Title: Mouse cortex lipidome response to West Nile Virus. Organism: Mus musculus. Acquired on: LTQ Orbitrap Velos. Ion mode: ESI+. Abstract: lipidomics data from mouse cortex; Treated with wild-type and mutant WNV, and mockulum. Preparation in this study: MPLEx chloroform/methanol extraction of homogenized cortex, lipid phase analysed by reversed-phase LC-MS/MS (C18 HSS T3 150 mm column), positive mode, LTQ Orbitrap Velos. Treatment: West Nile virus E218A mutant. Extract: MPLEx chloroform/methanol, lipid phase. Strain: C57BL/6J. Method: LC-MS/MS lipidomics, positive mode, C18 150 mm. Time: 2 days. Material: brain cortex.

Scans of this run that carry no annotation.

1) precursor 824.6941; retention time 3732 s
strong (>30%): 184.0739 263.2562 262.2537 765.5797 146.9811
medium (5-30%): 104.1062 396.8864 810.0934 694.2187 356.0904 404.2928 268.2713 614.1639 420.0945

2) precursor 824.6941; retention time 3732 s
strong (>30%): 765.6603 806.7538 644.6582
medium (5-30%): 683.6558 662.7236 643.7261 781.6465 701.5582 184.0579 619.7646 766.5244
weak (<5%): 788.4738 633.8044 487.4914

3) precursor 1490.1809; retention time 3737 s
strong (>30%): 758.6848 732.6318 392.2219
medium (5-30%): 980.8590 1472.1926 617.8609 839.4006 364.1418 757.5979 982.9626 1366.9844 866.5118
weak (<5%): 1431.3024 420.4093

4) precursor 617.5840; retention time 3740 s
strong (>30%): 307.2736 599.5691 305.2640
medium (5-30%): 333.3049 309.3169 289.2674 327.3098 279.2565 600.6031 335.3109 581.5227 334.3452 265.2858 601.5565

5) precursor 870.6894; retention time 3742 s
strong (>30%): 183.9715
medium (5-30%): 606.5584 852.8508 851.9415

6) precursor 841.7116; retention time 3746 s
strong (>30%): 787.3280
medium (5-30%): 841.7129
weak (<5%): 731.3413

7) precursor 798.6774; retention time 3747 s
strong (>30%): 184.0730 636.6286
medium (5-30%): 264.2676 798.6737 755.5042 185.0771 265.2681 618.5997 793.8127 164.0094 340.0047 593.5596 295.1621
weak (<5%): 320.1281

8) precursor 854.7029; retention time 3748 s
strong (>30%): 854.7090
medium (5-30%): 811.6047
weak (<5%): 795.5914 184.0639 836.7388 656.7766 713.5706 824.8119 725.2209 767.6445 794.7676 782.5195 709.8735 671.5226

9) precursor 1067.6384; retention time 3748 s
strong (>30%): 899.4534 955.5161 843.3923
medium (5-30%): 787.3294 1011.5775

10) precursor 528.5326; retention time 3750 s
strong (>30%): 391.4586 483.9059 510.6228 265.2852 359.4258 137.1044
medium (5-30%): 387.3768 388.0429 375.0077

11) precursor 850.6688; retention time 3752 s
strong (>30%): 850.6752
weak (<5%): 184.0735

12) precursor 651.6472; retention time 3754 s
strong (>30%): 342.3329 634.6788 341.3462 622.7654
medium (5-30%): 367.2964 368.3059 253.0817 195.0337 350.3993 146.9762 237.1023 179.0739 165.0823 161.9543

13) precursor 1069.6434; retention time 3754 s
strong (>30%): 901.4647 957.5225 845.3973 844.3965 900.4614
medium (5-30%): 789.3427 956.5219 788.3370 244.9151 1013.5569 947.4343 823.6422 106.8674 540.2767

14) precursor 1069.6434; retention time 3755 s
strong (>30%): 1013.5753
medium (5-30%): 957.6104 1012.6411
weak (<5%): 956.6334

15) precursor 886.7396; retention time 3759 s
strong (>30%): 264.2682 630.6183
medium (5-30%): 648.6246 252.2674 618.6193 282.2775 632.6339 631.5857

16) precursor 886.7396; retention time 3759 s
strong (>30%): 810.6752
medium (5-30%): 648.7157 828.6129
weak (<5%): 666.6677

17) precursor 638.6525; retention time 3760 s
strong (>30%): 620.7253 638.6456 311.3609 621.6262 310.3203
medium (5-30%): 582.2516 283.3177 399.4078 438.4228 284.3206 370.1223

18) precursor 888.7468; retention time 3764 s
strong (>30%): 812.8192 870.7352
medium (5-30%): 852.9666 811.6536 850.7787 851.8724 830.0707 511.7073 504.6057 813.6473 578.8083 678.3982 802.6616 607.8192

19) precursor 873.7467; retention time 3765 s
strong (>30%): 184.0730
medium (5-30%): 185.0767 186.0774

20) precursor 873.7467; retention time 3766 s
strong (>30%): 814.6530 856.6754 184.0629 507.4559 855.8577 694.6542 221.2658 710.3157 616.5614
medium (5-30%): 506.4404 535.4347 519.4142 743.8324 467.3026

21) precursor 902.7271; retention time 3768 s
strong (>30%): 884.6798 846.5493 717.6910 886.4745
medium (5-30%): 813.9614 811.1292 370.2472 521.4367 844.6727 697.6417 648.6570 346.3813 629.7263 196.1598

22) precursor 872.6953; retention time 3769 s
strong (>30%): 184.0072 506.2980 466.3821 429.3228 854.7009
medium (5-30%): 185.0655 782.7246 842.6472 752.4623 692.8018 185.9591 344.2907 710.5345 680.4542

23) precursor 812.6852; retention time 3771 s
strong (>30%): 632.6471 650.6367 631.7131
medium (5-30%): 630.6426 649.6409 634.6461 620.6764 648.6560
weak (<5%): 633.7296

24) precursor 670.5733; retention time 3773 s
strong (>30%): 652.6379 653.3740
medium (5-30%): 625.6387 296.3325 313.3573 654.3247 463.0339 599.3825 632.5762 385.3253 283.1644 607.6384 634.7034 600.5855

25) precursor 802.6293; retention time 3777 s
strong (>30%): 802.6256 661.6650
medium (5-30%): 784.7793 704.5948 254.1908 742.7257 641.2769 605.7189 759.6752 688.7644
weak (<5%): 760.4207

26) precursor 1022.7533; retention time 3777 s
strong (>30%): 736.5333 1003.9128 1004.8652
medium (5-30%): 1005.8119 766.3619 962.6715 526.3449 388.2900 986.6895 433.3646 437.3911 963.6331 637.3971 754.5038

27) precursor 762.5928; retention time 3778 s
strong (>30%): 183.9704
medium (5-30%): 682.5846 665.7783 357.0858 760.2804 745.9961 552.3793 438.2399 564.1216 580.5061 720.1233 439.4073 509.3138 621.6191

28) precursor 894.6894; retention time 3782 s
strong (>30%): 894.7015 835.6155 876.7877 184.0649
medium (5-30%): 711.7428 684.7523 608.4934 834.5195 528.4135 651.6285 727.7283 437.2936 796.9945 771.6252

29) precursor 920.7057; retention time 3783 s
strong (>30%): 902.9408 861.5348 901.8589 848.6360 506.9898 836.5878 776.5699 630.4207 736.7604 610.3315
medium (5-30%): 877.9994 735.7086 667.4387 893.5631

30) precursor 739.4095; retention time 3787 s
strong (>30%): 365.3230 722.2756
medium (5-30%): 340.0136

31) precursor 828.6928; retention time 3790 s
strong (>30%): 787.1410 463.2534 729.6689 809.7955 772.9023 575.5054 815.2571 770.2706 528.6626 687.6056 631.6237
medium (5-30%): 674.7551 646.3659 647.4778

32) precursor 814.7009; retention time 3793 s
strong (>30%): 184.0731
medium (5-30%): 673.5117 264.2667 265.2690 207.9956 676.7870 164.0081 663.4323 679.3659 222.9561 735.0048 487.0763 481.8276 655.9257

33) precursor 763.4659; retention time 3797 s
strong (>30%): 184.0483 746.8269 623.5484 747.4801 321.8929 389.3227
medium (5-30%): 407.6703 184.9520 666.6650 718.9403 612.6302 521.5958 523.6586 508.0373

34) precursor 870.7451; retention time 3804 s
strong (>30%): 794.7010 812.7073 183.9871
medium (5-30%): 632.6943 650.6230 812.0729

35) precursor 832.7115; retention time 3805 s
strong (>30%): 184.0850 670.6748
medium (5-30%): 789.6315 669.7190 773.4321 668.6855 814.7648 750.9775 475.5011 751.6615
weak (<5%): 632.6338 649.6980 492.4179

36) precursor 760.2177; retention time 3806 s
strong (>30%): 184.0731
medium (5-30%): 299.0613 281.0507 149.0447 417.0345 221.0842 359.0281 301.0586 355.0694 361.0255 357.0672 300.0615 283.0480 341.0171

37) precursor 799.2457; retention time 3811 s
strong (>30%): 618.6445 265.2887 616.6929 617.7167 264.2507
medium (5-30%): 635.6764 266.2402 619.7247 267.2548 636.7314 755.6315 615.7664 620.7812 781.7388

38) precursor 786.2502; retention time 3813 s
strong (>30%): 768.7395 691.7748 726.7072 727.7744 566.4307
medium (5-30%): 587.7260 375.2634 767.7463 671.6543 623.6149 184.0568 416.5028 649.6631 604.5906

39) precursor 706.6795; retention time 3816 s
strong (>30%): 184.0730
medium (5-30%): 580.3627 264.2685
weak (<5%): 454.2172 453.2162

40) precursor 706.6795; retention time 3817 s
strong (>30%): 580.4456 689.5577 579.3428 581.3201
medium (5-30%): 184.0240 563.5360 283.0637 635.7510 609.6680 467.5041 671.8295 185.0397 649.3955 630.7336

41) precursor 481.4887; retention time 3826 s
strong (>30%): 427.4126 426.4089
medium (5-30%): 407.4138 406.4255 425.4748

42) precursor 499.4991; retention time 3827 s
strong (>30%): 427.3076 175.1756 439.0523 237.1047 443.2982 297.2625 397.1359 235.1292 490.8506 383.3063 437.0660 387.1810
medium (5-30%): 345.2263 426.5126

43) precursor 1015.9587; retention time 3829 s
strong (>30%): 997.7195 630.4926 1015.9629 629.5000 631.7098
medium (5-30%): 628.5252 734.5038 409.0844 732.7081 880.8929 955.8859 956.7186 733.5443 389.2869

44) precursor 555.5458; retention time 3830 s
strong (>30%): 499.3402 492.5186 375.1666 163.1283 444.2628 474.4142
medium (5-30%): 500.4630 454.2851 341.2032 191.1801 537.4586

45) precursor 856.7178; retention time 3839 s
strong (>30%): 184.0432 838.8489 769.6453 797.6410 546.4855
medium (5-30%): 758.4215 557.3955 810.9232 572.3760 839.9539 695.6274 576.1309 631.5625 508.3616

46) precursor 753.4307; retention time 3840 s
strong (>30%): 655.5269 735.5991 723.7122 695.4780 708.1053 424.3356 414.3899 591.5012 694.7549 487.5423 400.4136 364.3125 561.5006 451.4590

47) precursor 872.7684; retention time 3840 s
strong (>30%): 184.0730
medium (5-30%): 634.6483 185.0766
weak (<5%): 284.2941 186.0773

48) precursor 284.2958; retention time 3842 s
strong (>30%): 267.3146 228.2882 266.2802
medium (5-30%): 256.2823 191.1787 178.0905 242.1812 249.2928 173.0144

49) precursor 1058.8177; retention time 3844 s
strong (>30%): 960.9680 996.1008 937.8435 998.6633 1040.7845 1039.4836 1002.5961 972.8260 956.9799 777.9784 432.3823 842.7163 631.6052 446.2554

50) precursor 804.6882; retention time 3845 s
strong (>30%): 183.9761 651.6198
medium (5-30%): 706.6984 538.3754 663.7042 341.3262 520.3634 464.3141 745.4573 482.3028 384.4030 707.5867 649.5552 787.3799

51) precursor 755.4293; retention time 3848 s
strong (>30%): 379.3783 381.3946 738.3181 380.3775 361.3557
medium (5-30%): 363.4464 362.4034 342.0209 339.9757 341.0014
weak (<5%): 736.4719

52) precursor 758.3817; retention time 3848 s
strong (>30%): 758.3812 184.0730 367.3202
medium (5-30%): 369.3360 339.2879 392.2951 753.4261 294.3146 390.2747 395.3504 109.1009
weak (<5%): 146.9822 95.0854 572.5826

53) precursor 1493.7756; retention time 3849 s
strong (>30%): 897.4243 871.4247
medium (5-30%): 623.6212 597.5023 921.4857

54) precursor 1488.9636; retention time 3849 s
strong (>30%): 875.5076 1347.4595 1471.1943 893.4746 1103.7244 1431.0087 924.5596
medium (5-30%): 891.4508 1411.9935 874.4697 852.7849 408.3414 1234.7308 900.2878

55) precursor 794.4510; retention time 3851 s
strong (>30%): 614.6682 264.2106 632.6058
weak (<5%): 456.4278 616.7440

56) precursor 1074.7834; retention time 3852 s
strong (>30%): 764.6354 550.3618 746.6195
medium (5-30%): 790.5776 1056.8634 568.4149 651.6404 724.5261 891.7549 818.5511 768.6792 498.4407 791.4690 1052.6362

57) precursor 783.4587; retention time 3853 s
strong (>30%): 184.0731 740.5629 164.0081
medium (5-30%): 185.0767 120.9660 620.6031 642.5851 307.2988 146.9815 472.2853
weak (<5%): 724.4941 308.2996

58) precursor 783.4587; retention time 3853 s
strong (>30%): 740.6047 724.3735
medium (5-30%): 603.7825 415.2537 602.7279 414.2426 490.5385 620.6803 605.5411 621.6071 742.0455 489.4475 526.4675 184.0072

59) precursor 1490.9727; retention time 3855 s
strong (>30%): 893.5132 875.4012 894.4388
medium (5-30%): 895.3895 876.3555 597.4703 1473.0996 1032.8651 851.4240 1448.7523 867.4193 1130.1790 578.5435 739.6514

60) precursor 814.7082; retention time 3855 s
strong (>30%): 184.0729 673.5148
medium (5-30%): 207.9974 164.0077 120.9661 651.5358 424.3845
weak (<5%): 185.0765

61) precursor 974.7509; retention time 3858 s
strong (>30%): 929.9946 683.2350 966.2316 915.9841 705.3964 575.9007 928.8525 832.7206 957.9117 791.8647 895.8690 667.6855 931.8041 438.4684

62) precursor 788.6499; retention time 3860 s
strong (>30%): 647.7058 183.9926 393.2869 392.2816 770.6498
medium (5-30%): 394.2835 396.3458 421.4160 395.3962 397.3816 420.3438 422.3856 367.1895 603.5773

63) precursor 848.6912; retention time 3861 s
strong (>30%): 848.6940
medium (5-30%): 184.0730
weak (<5%): 185.0767 686.6411 186.0772 203.0520 124.9996 668.6304

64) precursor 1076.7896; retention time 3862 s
strong (>30%): 765.5979 766.6455 426.2248 748.6812
medium (5-30%): 725.8025 569.2310 551.3960 1058.9403 442.2168 495.4496 470.2305 967.0536 792.6432 570.3669

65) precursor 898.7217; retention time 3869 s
strong (>30%): 184.0428
medium (5-30%): 880.2115 880.9626 811.5327 835.7395 838.7108 853.9219
weak (<5%): 810.0284 622.5374

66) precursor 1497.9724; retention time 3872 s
strong (>30%): 899.5488 898.5797 874.5070 873.5256 900.5416 897.6125 872.5813 624.6278 875.5997
medium (5-30%): 599.5266 600.5099 623.5771 625.6883 901.5739

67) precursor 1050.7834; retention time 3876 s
strong (>30%): 764.6262 746.6245 526.4343
medium (5-30%): 766.6930 544.3724 444.3986 725.5747 400.3740 1034.0015 474.3715 440.3556 766.0178 1032.9408 1018.6678

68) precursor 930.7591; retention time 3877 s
strong (>30%): 912.9421 870.5928 868.8240 871.8076 911.9545
medium (5-30%): 347.2217 686.6372 841.9691 688.2544 799.4677 654.6151 584.5682 330.3572 526.5519

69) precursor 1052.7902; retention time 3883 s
strong (>30%): 402.3861 1035.0939 766.7205 526.4114 768.5255 430.2237 1035.7512 771.6056
medium (5-30%): 398.3227 747.6877 748.7810 418.3277 417.3014 847.5634

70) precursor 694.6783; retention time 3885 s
strong (>30%): 676.7040 636.6431 677.6580
medium (5-30%): 621.7172 385.3093 618.6960 659.3719 649.6178 323.2521 570.7878 597.7373 297.2091 438.4752 635.6008

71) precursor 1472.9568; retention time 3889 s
strong (>30%): 1417.8033 873.5272 1416.8513 874.6609 875.6282
medium (5-30%): 872.6208 852.6799 850.6211 600.6071 599.5686 900.6508 848.5516 925.5370 1418.8871

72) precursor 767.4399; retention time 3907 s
strong (>30%): 669.5486 587.6855 265.3201 749.5770 511.8757 227.0353 613.6846 641.6379
medium (5-30%): 417.3067 711.8649 339.4174 670.4109 605.6419 705.5524

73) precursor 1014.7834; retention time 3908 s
strong (>30%): 630.4880 996.8159
medium (5-30%): 997.6754 607.5675
weak (<5%): 385.2989 532.6692 996.0122

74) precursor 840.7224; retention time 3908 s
strong (>30%): 655.6202 822.7177 781.7673 742.6907 823.7384
medium (5-30%): 804.7653 660.7895 777.9131 652.5120 782.6263 753.5825 581.7166 678.7411 785.0493

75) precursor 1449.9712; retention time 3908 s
strong (>30%): 851.5996 849.6029 853.1509 848.5576 873.5558 876.5880 874.4915 875.6614 577.5497 877.6005 599.5545 574.5801 1407.0693
medium (5-30%): 548.5669

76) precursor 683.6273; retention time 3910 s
strong (>30%): 429.1537
medium (5-30%): 666.7595 665.6750 563.3660 355.1693 648.5847 281.1398 627.7005 255.1952 294.2614 296.3622 259.1555 149.1272 573.6330

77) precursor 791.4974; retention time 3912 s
strong (>30%): 612.6681 264.1851 630.7029
medium (5-30%): 651.7390 614.8259
weak (<5%): 600.8690 653.8104

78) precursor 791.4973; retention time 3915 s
strong (>30%): 435.4172 417.4402
medium (5-30%): 650.6129 606.5765 322.0142 748.5303 774.5017 773.8547 772.9332

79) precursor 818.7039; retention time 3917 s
strong (>30%): 184.0730

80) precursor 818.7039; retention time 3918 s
strong (>30%): 566.3956 760.4583 800.8455 584.6130 578.4507 348.3357 524.3782 802.8226 738.7791 775.4812 354.1893 706.5082 789.0061 633.3818

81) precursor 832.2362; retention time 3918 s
strong (>30%): 355.0692 221.0839 299.0611 281.0505 184.0729 149.0446
medium (5-30%): 285.0086 359.0278 415.0358 225.0425 239.0942 341.0169 344.9762 400.9828

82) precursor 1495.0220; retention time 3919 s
strong (>30%): 871.4613 872.4519 897.5496 898.4330 919.5411
medium (5-30%): 597.4678 894.4989 899.5981 623.5726 869.3102 920.4515 893.3994 875.5215 853.5118

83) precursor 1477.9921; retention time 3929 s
strong (>30%): 1419.6982 903.6708 1459.1752
medium (5-30%): 1289.0323 873.6503 900.7428 1092.7620 876.5800 651.6461 426.4247 576.5453 1043.7262 839.3883 1175.1512

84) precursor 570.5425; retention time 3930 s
strong (>30%): 554.5326 488.4933
medium (5-30%): 206.0408 461.5508 462.5508 170.0259 366.4336
weak (<5%): 534.5517

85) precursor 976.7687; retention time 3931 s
strong (>30%): 905.3594 934.0671 958.9470 583.2618 959.8518 964.4791 938.3047 941.0160 389.4723 739.7183 831.5153 944.5085 963.3920 966.6143

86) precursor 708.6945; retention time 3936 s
strong (>30%): 551.3276 495.2657 607.3893
medium (5-30%): 264.2678 663.4598 184.0731
weak (<5%): 577.9471 674.8043 562.4318 298.2359 648.4507 309.7830 122.8324 404.9814

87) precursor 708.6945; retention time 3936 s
strong (>30%): 528.4011 613.4439 581.4395 622.6146 567.4517 342.3341 453.9337 691.3990 529.6047 397.1530
medium (5-30%): 167.0167 508.5140 313.3597 693.3130

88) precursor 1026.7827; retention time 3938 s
strong (>30%): 971.6158
medium (5-30%): 1009.0968 651.4482 842.6273 800.9513
weak (<5%): 1007.9110 990.9417 916.8904

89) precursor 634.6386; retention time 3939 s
strong (>30%): 265.2718 264.2685 266.2751
medium (5-30%): 283.2824 282.2790 253.2717 268.2997 252.2683 616.6338 284.2853 634.6451

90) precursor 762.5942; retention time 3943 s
strong (>30%): 184.0466
medium (5-30%): 744.7893 185.0759 719.5066 510.4319 186.0986 743.7394
weak (<5%): 664.6445 478.2006 496.5983 326.2336

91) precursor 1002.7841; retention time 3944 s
strong (>30%): 889.7067 984.7943 984.1637 918.5342 661.1960 606.4624 976.6523 922.9830 547.5370
medium (5-30%): 693.6235 780.8755 838.5448 263.2950 562.3748
